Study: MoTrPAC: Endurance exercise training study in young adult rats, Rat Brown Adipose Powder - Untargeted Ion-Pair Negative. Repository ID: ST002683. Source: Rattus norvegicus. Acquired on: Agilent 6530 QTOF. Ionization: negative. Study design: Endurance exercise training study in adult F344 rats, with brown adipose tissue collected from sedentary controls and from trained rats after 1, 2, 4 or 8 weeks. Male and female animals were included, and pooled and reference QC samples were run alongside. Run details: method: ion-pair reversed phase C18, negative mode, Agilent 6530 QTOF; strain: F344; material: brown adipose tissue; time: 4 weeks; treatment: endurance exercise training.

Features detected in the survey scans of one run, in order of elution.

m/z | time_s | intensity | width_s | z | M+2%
132.924 | 398 | 3.2e3 | 15 | - | -
881.037 | 398 | 3.2e3 | 4 | - | -
505.139 | 398 | 3.1e3 | 4 | - | -
196.895 | 398 | 3.1e3 | 12 | - | -
307.068 | 398 | 3.0e3 | 5 | - | -
454.967 | 398 | 3.0e3 | 7 | - | -
561.077 | 398 | 2.7e3 | 7 | - | -
431.149 | 398 | 2.5e3 | 5 | - | -
507.075 | 398 | 2.5e3 | 6 | - | -
391.083 | 398 | 2.4e3 | 5 | - | -
783.071 | 398 | 2.3e3 | 5 | - | -
409.168 | 398 | 2.3e3 | 4 | - | -
887.058 | 398 | 2.2e3 | 5 | - | -
285.086 | 399 | 1.1e4 | 7 | 1 | 29
361.072 | 399 | 9.7e3 | 6 | 1 | 37
443.074 | 399 | 6.6e3 | 6 | - | -
429.154 | 399 | 5.5e3 | 5 | - | -
422.996 | 399 | 4.6e3 | 10 | - | -
374.991 | 399 | 4.5e3 | 11 | - | -
398.981 | 399 | 4.5e3 | 13 | - | -
271.037 | 399 | 4.0e3 | 4 | - | -
282.958 | 399 | 3.4e3 | 12 | - | -
367.088 | 399 | 3.0e3 | 4 | - | -
421.012 | 399 | 2.9e3 | 5 | - | -
461.047 | 399 | 2.9e3 | 10 | - | -
225.065 | 399 | 2.7e3 | 5 | - | -
171.077 | 399 | 2.7e3 | 4 | - | -
99.926 | 399 | 2.6e3 | 15 | - | -
116.051 | 399 | 2.4e3 | 5 | - | -
736.967 | 399 | 2.3e3 | 7 | - | -
349.038 | 399 | 2.3e3 | 5 | - | -
369.014 | 399 | 2.2e3 | 4 | - | -
141.017 | 400 | 9.3e3 | 13 | - | -
299.006 | 400 | 9.2e3 | 14 | - | -
59.014 | 400 | 8.8e3 | 16 | - | -
130.944 | 400 | 8.2e3 | 13 | - | -
423.026 | 400 | 6.6e3 | 8 | - | -
438.995 | 400 | 6.4e3 | 11 | - | -
381.009 | 400 | 6.2e3 | 12 | - | -
445.010 | 400 | 4.4e3 | 10 | - | -
520.999 | 400 | 3.4e3 | 10 | - | -
445.068 | 400 | 2.5e3 | 5 | - | -
417.009 | 401 | 5.6e3 | 7 | - | -
385.051 | 401 | 4.5e3 | 5 | - | -
324.087 | 401 | 2.8e3 | 5 | - | -
402.976 | 401 | 2.2e3 | 4 | - | -
350.978 | 402 | 1.1e4 | 10 | - | -
550.994 | 402 | 9.8e3 | 4 | - | -
290.965 | 402 | 7.9e3 | 10 | - | -
274.992 | 402 | 6.7e3 | 10 | - | -
283.020 | 402 | 5.9e3 | 8 | - | -
432.980 | 402 | 5.4e3 | 4 | - | -
421.068 | 402 | 4.9e3 | 4 | - | -
475.001 | 402 | 4.7e3 | 4 | - | -
735.029 | 402 | 4.4e3 | 4 | - | -
468.993 | 402 | 2.9e3 | 6 | - | -
470.998 | 402 | 2.5e3 | 8 | - | -
729.015 | 402 | 2.5e3 | 5 | - | -
760.961 | 402 | 2.3e3 | 5 | - | -
647.016 | 403 | 7.5e3 | 6 | - | -
529.007 | 403 | 4.5e3 | 6 | - | -
723.009 | 403 | 3.5e3 | 5 | - | -
1104.988 | 403 | 3.4e3 | 5 | 1 | -
437.056 | 403 | 3.0e3 | 9 | - | -
932.975 | 403 | 3.0e3 | 5 | - | -
1028.991 | 403 | 2.9e3 | 6 | - | -
841.010 | 403 | 2.8e3 | 11 | - | -
1095.022 | 403 | 2.7e3 | 5 | - | -
1101.039 | 403 | 2.4e3 | 5 | - | -
560.950 | 403 | 2.3e3 | 7 | - | -
486.956 | 403 | 2.2e3 | 5 | - | -
308.930 | 403 | 2.2e3 | 8 | - | -
1126.963 | 403 | 2.2e3 | 5 | - | -
885.062 | 404 | 8.4e3 | 4 | 1 | -
656.974 | 404 | 6.5e3 | 8 | - | -
1079.059 | 404 | 6.2e3 | 4 | - | -
640.999 | 404 | 5.2e3 | 6 | - | -
253.048 | 404 | 5.2e3 | 5 | - | -
917.000 | 404 | 5.0e3 | 5 | - | -
1007.009 | 404 | 5.0e3 | 6 | - | -
1013.024 | 404 | 4.9e3 | 6 | - | -
813.013 | 404 | 4.7e3 | 5 | - | -
178.884 | 404 | 4.3e3 | 11 | - | -
464.926 | 404 | 4.2e3 | 9 | - | -
834.994 | 404 | 4.1e3 | 6 | - | -
420.923 | 404 | 4.0e3 | 8 | - | -
850.970 | 404 | 3.3e3 | 8 | - | -
1073.036 | 404 | 3.0e3 | 5 | - | -
1196.993 | 404 | 2.6e3 | 4 | - | -
910.990 | 404 | 2.4e3 | 5 | - | -
768.960 | 404 | 2.2e3 | 8 | - | -
488.971 | 404 | 2.2e3 | 8 | - | -
634.992 | 405 | 1.0e4 | 7 | 1 | 10
1097.020 | 405 | 9.9e3 | 5 | 1 | -
918.992 | 405 | 9.7e3 | 8 | 1 | -
328.996 | 405 | 9.1e3 | 7 | - | -
1179.020 | 405 | 9.0e3 | 5 | 1 | -
746.978 | 405 | 8.7e3 | 7 | - | -
828.988 | 405 | 7.4e3 | 7 | - | -
742.967 | 405 | 7.4e3 | 5 | - | -
1185.035 | 405 | 7.2e3 | 5 | 1 | -
1075.037 | 405 | 7.0e3 | 5 | 1 | -
985.023 | 405 | 6.9e3 | 6 | - | -
574.964 | 405 | 6.5e3 | 6 | 1 | -
1069.020 | 405 | 6.0e3 | 5 | - | -
250.973 | 405 | 5.3e3 | 5 | - | -
1016.968 | 405 | 5.2e3 | 5 | 1 | -
822.971 | 405 | 4.9e3 | 6 | - | -
470.901 | 405 | 4.8e3 | 5 | - | -
914.981 | 405 | 4.8e3 | 5 | - | -
650.959 | 405 | 4.4e3 | 7 | - | -
1163.053 | 405 | 3.8e3 | 4 | - | -
592.937 | 405 | 3.7e3 | 7 | - | -
1194.996 | 405 | 3.7e3 | 5 | - | -
1110.992 | 405 | 3.6e3 | 6 | - | -
468.901 | 405 | 3.5e3 | 5 | - | -
1188.981 | 405 | 3.4e3 | 4 | - | -
936.965 | 405 | 3.4e3 | 5 | - | -
467.901 | 405 | 3.4e3 | 5 | - | -
994.986 | 405 | 3.2e3 | 5 | - | -
458.962 | 405 | 3.2e3 | 9 | - | -
764.950 | 405 | 3.1e3 | 6 | - | -
1130.959 | 405 | 3.0e3 | 5 | - | -
226.926 | 405 | 2.6e3 | 8 | - | -
472.905 | 405 | 2.6e3 | 4 | - | -
570.282 | 405 | 2.6e3 | 5 | - | -
560.078 | 405 | 2.6e3 | 5 | - | -
496.917 | 405 | 2.4e3 | 6 | - | -
1024.980 | 405 | 2.4e3 | 6 | - | -
603.046 | 405 | 2.3e3 | 5 | - | -
830.985 | 405 | 2.3e3 | 4 | - | -
469.902 | 405 | 2.2e3 | 5 | - | -
1112.988 | 406 | 7.6e3 | 6 | 1 | -
925.006 | 406 | 6.3e3 | 7 | 1 | -
380.977 | 406 | 5.7e3 | 6 | - | -
1108.976 | 406 | 4.7e3 | 6 | 1 | -
1022.985 | 406 | 4.5e3 | 7 | - | -
752.993 | 406 | 4.4e3 | 7 | - | -
940.972 | 406 | 4.0e3 | 7 | 1 | -
1038.948 | 406 | 3.7e3 | 7 | - | -
844.955 | 406 | 3.5e3 | 7 | - | -
335.012 | 406 | 3.2e3 | 9 | - | -
1001.002 | 406 | 3.2e3 | 5 | - | -
666.058 | 406 | 3.0e3 | 5 | - | -
1051.950 | 406 | 2.6e3 | 24 | - | -
1119.000 | 406 | 2.4e3 | 6 | - | -
460.958 | 406 | 2.3e3 | 5 | - | -
502.988 | 407 | 7.2e3 | 5 | - | -
672.942 | 407 | 3.1e3 | 8 | - | -
580.986 | 407 | 2.6e3 | 12 | - | -
946.989 | 407 | 2.4e3 | 6 | - | -
447.009 | 407 | 2.2e3 | 7 | - | -
506.997 | 408 | 6.6e3 | 7 | - | -
524.970 | 408 | 4.4e3 | 5 | - | -
504.985 | 408 | 3.0e3 | 6 | - | -
373.023 | 409 | 9.4e3 | 5 | - | -
435.020 | 409 | 8.7e3 | 4 | - | -
379.038 | 409 | 7.6e3 | 5 | - | -
457.004 | 409 | 6.5e3 | 6 | - | -
439.030 | 409 | 6.4e3 | 4 | - | -
395.005 | 409 | 6.2e3 | 6 | - | -
313.006 | 409 | 5.3e3 | 4 | - | -
385.052 | 409 | 5.2e3 | 4 | - | -
352.955 | 409 | 4.8e3 | 5 | - | -
437.017 | 409 | 4.5e3 | 4 | - | -
445.048 | 409 | 4.5e3 | 4 | - | -
611.045 | 409 | 4.4e3 | 10 | - | -
513.015 | 409 | 3.5e3 | 9 | - | -
319.018 | 409 | 3.3e3 | 4 | - | -
416.996 | 409 | 2.7e3 | 4 | - | -
410.981 | 409 | 2.6e3 | 5 | - | -
455.023 | 409 | 2.4e3 | 14 | - | -
563.044 | 409 | 2.3e3 | 4 | - | -
305.055 | 410 | 1.1e4 | 4 | - | -
261.029 | 410 | 1.1e4 | 4 | - | -
185.043 | 410 | 7.6e3 | 4 | - | -
543.077 | 410 | 7.1e3 | 4 | - | -
265.004 | 410 | 6.3e3 | 4 | - | -
387.059 | 410 | 5.7e3 | 4 | - | -
499.052 | 410 | 3.8e3 | 4 | - | -
565.059 | 410 | 3.6e3 | 4 | - | -
561.050 | 410 | 3.3e3 | 4 | - | -
583.033 | 410 | 3.1e3 | 4 | - | -
300.984 | 410 | 3.0e3 | 4 | - | -
1024.041 | 410 | 2.8e3 | 4 | - | -
388.000 | 411 | 1.1e4 | 5 | - | -
454.015 | 413 | 1.1e4 | 6 | - | -
143.023 | 413 | 1.1e4 | 4 | - | -
288.020 | 413 | 9.1e3 | 4 | - | -
942.076 | 413 | 7.6e3 | 4 | 1 | -
1152.004 | 413 | 7.4e3 | 4 | - | -
567.019 | 413 | 6.6e3 | 7 | - | -
258.981 | 413 | 5.1e3 | 4 | - | -
159.982 | 413 | 4.8e3 | 4 | - | -
840.959 | 413 | 3.7e3 | 4 | - | -
481.017 | 413 | 3.0e3 | 6 | - | -
327.939 | 413 | 3.0e3 | 4 | - | -
210.055 | 413 | 2.7e3 | 4 | - | -
1117.925 | 413 | 2.6e3 | 4 | - | -
997.986 | 414 | 1.0e4 | 4 | 1 | 59
